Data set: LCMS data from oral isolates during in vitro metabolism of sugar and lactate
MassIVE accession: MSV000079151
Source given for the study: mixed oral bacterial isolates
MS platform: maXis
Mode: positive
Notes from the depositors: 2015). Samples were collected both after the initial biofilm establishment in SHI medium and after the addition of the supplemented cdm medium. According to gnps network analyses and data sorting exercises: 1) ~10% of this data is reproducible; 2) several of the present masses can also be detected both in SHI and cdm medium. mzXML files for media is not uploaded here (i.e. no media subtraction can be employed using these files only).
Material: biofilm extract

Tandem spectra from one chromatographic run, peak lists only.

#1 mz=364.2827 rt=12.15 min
116.055 8
117.073 7
136.123 8
156.138 22
161.136 8
172.114 30
173.117 41
174.113 15
189.166 8
199.131 11
215.178 9
235.074 9
255.136 8
305.193 9
313.292 9
319.200 11
323.234 7
325.213 14
340.867 8
344.725 10
362.262 7
364.284 100

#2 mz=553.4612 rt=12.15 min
112.112 8
129.987 8
146.095 9
163.144 10
173.075 8
177.088 8
189.158 8
225.098 9
254.247 11
264.268 16
265.083 8
269.227 10
270.283 9
302.152 8
334.045 9
358.329 11
411.125 8
501.026 9
536.511 8
551.309 9
551.629 10
553.457 100

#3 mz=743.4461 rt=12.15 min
116.053 14
117.055 2
118.047 3
172.115 58
173.117 5
174.109 3
184.073 14
383.216 100
384.218 20
385.213 14
424.310 2

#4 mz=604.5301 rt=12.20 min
150.130 6
151.112 7
187.154 7
191.183 7
226.947 12
229.190 6
267.216 6
271.150 6
282.278 16
289.166 6
294.169 6
323.255 8
324.228 6
324.264 11
335.253 14
426.134 7
447.293 6
479.300 7
535.320 6
601.402 8
602.442 9
604.525 100

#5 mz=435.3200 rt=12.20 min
119.085 6
141.028 5
144.101 5
157.097 11
167.990 6
206.100 5
221.136 7
226.947 5
228.142 6
253.071 6
255.213 7
271.239 6
313.348 6
337.217 5
351.151 6
363.235 5
392.335 6
395.297 7
415.240 7
417.318 8
433.314 5
435.315 100

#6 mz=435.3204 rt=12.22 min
122.982 10
123.121 11
127.110 9
133.100 10
155.983 9
157.094 11
172.116 12
188.980 10
192.034 10
209.131 11
219.172 10
237.133 10
239.185 10
245.193 10
249.220 9
265.106 13
299.095 10
320.259 9
389.199 9
397.230 11
433.449 9
435.321 100

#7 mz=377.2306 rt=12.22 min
156.138 100
157.142 10
172.117 2
375.227 4
377.230 10

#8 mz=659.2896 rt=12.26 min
116.051 3
123.121 3
128.952 2
156.138 4
184.074 3
186.123 2
284.152 3
335.261 2
339.186 2
361.164 2
365.256 2
377.230 4
391.160 5
392.871 3
406.149 3
486.367 2
519.811 2
557.176 3
616.184 4
617.181 4
657.412 3
659.286 100

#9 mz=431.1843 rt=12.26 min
118.967 2
137.084 2
150.089 4
151.132 2
169.064 2
170.072 2
179.128 2
194.115 3
210.093 2
226.948 2
227.953 2
228.094 2
243.073 3
245.072 2
331.171 2
362.940 2
368.145 2
370.275 2
373.199 2
389.757 2
429.302 2
431.183 100

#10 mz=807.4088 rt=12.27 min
125.005 6
173.078 9
184.074 77
185.075 11
244.079 7
367.235 8
382.989 6
385.338 7
399.211 21
400.211 13
401.194 6
407.316 8
408.334 6
431.182 100
432.184 23
433.180 15
480.120 6
491.302 6
493.345 6
522.608 6
573.329 6
633.591 6

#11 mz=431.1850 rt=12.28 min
137.081 3
150.087 3
150.124 2
151.088 2
155.094 2
157.143 2
164.097 2
178.125 2
209.137 2
210.092 5
225.128 2
226.950 3
243.070 2
244.078 4
363.122 2
377.355 2
385.345 2
386.448 2
391.224 2
428.874 2
429.336 2
431.182 100

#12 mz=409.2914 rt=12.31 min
109.102 9
113.020 16
121.100 9
137.130 11
161.133 10
165.108 9
177.168 13
184.073 43
193.009 11
213.168 9
223.109 9
240.230 9
264.268 34
319.257 13
355.292 10
356.290 10
366.799 11
369.273 10
388.175 10
407.213 9
407.324 50
409.289 100

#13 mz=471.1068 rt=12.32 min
116.054 26
172.118 52
173.121 16
174.109 15
176.160 16
187.143 15
193.120 15
199.057 17
199.146 15
209.134 14
235.170 15
242.118 13
265.213 14
295.201 13
336.925 13
382.320 14
407.333 17
435.330 28
451.319 26
455.351 15
469.331 18
471.102 100

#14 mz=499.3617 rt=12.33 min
129.070 7
150.123 6
165.054 8
191.104 7
301.181 5
365.312 7
370.751 5
380.300 6
409.199 5
409.276 7
438.303 9
453.901 6
457.302 6
458.109 6
496.321 15
496.353 6
496.573 5
496.831 11
497.287 7
497.353 13
497.424 6
499.361 100

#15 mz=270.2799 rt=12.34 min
91.055 17
111.044 20
115.054 18
119.085 25
129.070 27
131.085 19
133.099 22
135.006 27
145.106 17
146.103 18
147.120 20
149.129 31
173.133 16
177.173 20
185.890 16
201.173 18
215.184 23
228.191 17
230.197 20
231.134 17
241.122 16
270.280 100

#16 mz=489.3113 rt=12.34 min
95.089 9
105.070 9
132.988 11
159.083 12
255.213 9
348.289 11
350.216 9
376.143 10
382.970 9
405.247 8
420.290 18
443.346 9
445.341 9
449.256 10
449.377 10
471.296 9
473.255 9
475.333 8
486.376 9
486.413 9
487.352 10
489.310 100

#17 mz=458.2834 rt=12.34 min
105.076 12
245.125 11
270.224 11
313.219 12
314.276 11
363.236 14
375.294 13
395.329 11
414.144 13
418.362 14
419.289 42
420.299 17
433.284 13
437.312 15
441.345 12
455.332 100
455.446 13
456.243 11
456.283 18
456.337 78
456.407 12
458.279 63

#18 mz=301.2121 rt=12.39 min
96.087 7
138.104 9
146.129 8
157.156 10
158.125 7
173.149 6
175.145 8
188.149 7
198.222 6
201.128 7
239.243 10
240.235 7
241.239 14
249.258 5
257.239 6
258.249 28
259.257 10
275.256 8
276.258 15
299.153 8
299.353 7
301.210 100

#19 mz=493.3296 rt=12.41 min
184.074 18
185.101 11
281.221 14
301.212 12
308.957 12
310.310 18
320.252 12
324.278 13
343.123 11
351.382 12
435.307 11
450.266 12
452.168 14
470.371 13
476.390 12
477.330 13
478.190 13
479.353 12
483.125 16
490.435 14
491.317 71
493.328 100

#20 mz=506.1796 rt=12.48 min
116.053 5
158.010 6
182.912 6
184.082 6
263.284 9
287.156 6
297.174 6
314.219 6
366.288 6
403.338 5
441.286 5
446.385 5
463.328 6
463.361 7
464.126 6
465.329 7
466.374 5
471.287 5
485.328 5
503.428 10
503.533 6
506.177 100

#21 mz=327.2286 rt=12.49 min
95.088 6
107.085 8
167.144 6
173.135 7
183.216 6
210.197 7
239.074 9
241.041 7
241.196 7
248.241 7
265.254 7
266.259 14
268.287 6
270.221 7
284.294 16
286.307 19
287.320 11
310.300 6
312.296 7
313.112 7
325.223 8
327.227 100

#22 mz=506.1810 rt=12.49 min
130.162 7
135.001 7
135.117 7
153.086 8
199.179 6
220.092 7
309.278 8
339.215 7
345.202 7
363.281 7
406.353 6
423.287 8
449.362 7
463.318 10
468.392 6
470.362 6
503.081 6
503.407 8
504.355 7
504.441 11
504.459 14
506.178 100

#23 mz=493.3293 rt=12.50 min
138.050 18
150.123 32
167.997 19
203.143 19
221.127 21
236.202 18
239.163 23
242.279 18
310.309 23
326.119 19
331.254 19
425.333 18
449.392 21
453.290 18
454.286 18
460.342 18
475.315 43
490.431 18
491.312 95
491.378 30
491.409 44
493.326 100

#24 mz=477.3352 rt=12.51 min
107.048 14
116.051 8
140.144 6
149.059 7
163.114 10
167.067 6
172.113 13
177.139 6
190.169 5
244.181 6
256.215 5
284.025 5
433.213 6
439.131 100
440.134 16
459.318 7
474.407 7
475.099 6
475.266 7
475.319 29
475.391 6
477.332 80

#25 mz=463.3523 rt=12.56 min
172.117 7
187.987 6
193.155 5
198.239 5
257.015 5
296.169 5
310.310 7
311.283 6
311.307 5
321.203 6
327.223 12
381.253 5
395.228 4
399.199 12
417.813 5
419.279 5
428.947 5
443.436 5
447.326 5
460.313 6
461.302 6
463.350 100

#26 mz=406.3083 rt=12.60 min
121.099 10
124.998 10
140.068 11
161.129 9
162.043 9
184.070 51
185.069 11
219.207 9
264.266 23
265.268 23
300.741 13
307.740 11
337.275 9
339.218 10
339.306 10
363.807 9
367.237 9
386.322 11
388.256 9
398.320 10
399.298 12
406.306 100

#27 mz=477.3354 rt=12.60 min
107.049 22
135.002 12
147.078 10
172.115 17
173.083 10
173.125 11
174.113 9
215.110 10
222.080 12
285.297 10
434.787 11
435.279 9
435.331 13
439.039 10
439.130 96
444.304 10
461.354 12
474.326 10
474.398 15
475.322 50
475.408 27
477.332 100

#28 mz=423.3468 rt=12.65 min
147.124 5
162.037 6
172.107 7
175.110 5
179.138 6
184.076 5
184.116 5
225.047 6
238.200 7
254.248 19
256.255 5
270.233 6
282.025 6
282.277 100
283.280 27
300.287 26
301.289 10
302.075 5
355.200 6
389.272 6
421.168 8
421.317 8

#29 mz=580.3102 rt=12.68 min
134.998 15
150.125 15
156.136 22
167.983 15
172.123 17
174.076 15
184.976 16
189.137 61
217.116 18
235.095 16
282.276 100
283.281 24
310.328 15
398.272 16
447.352 40
537.368 15
559.868 16
564.523 21
577.549 20
578.398 16
578.571 21
580.306 59

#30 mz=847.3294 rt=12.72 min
128.142 13
156.135 21
172.115 21
173.112 8
184.072 8
352.102 11
354.104 8
395.156 11
421.336 100
422.339 32
423.339 8
424.301 7
447.153 16
447.355 33
448.357 16
455.124 77
456.126 35
457.119 43
458.124 13
471.094 13
473.090 10
847.317 17
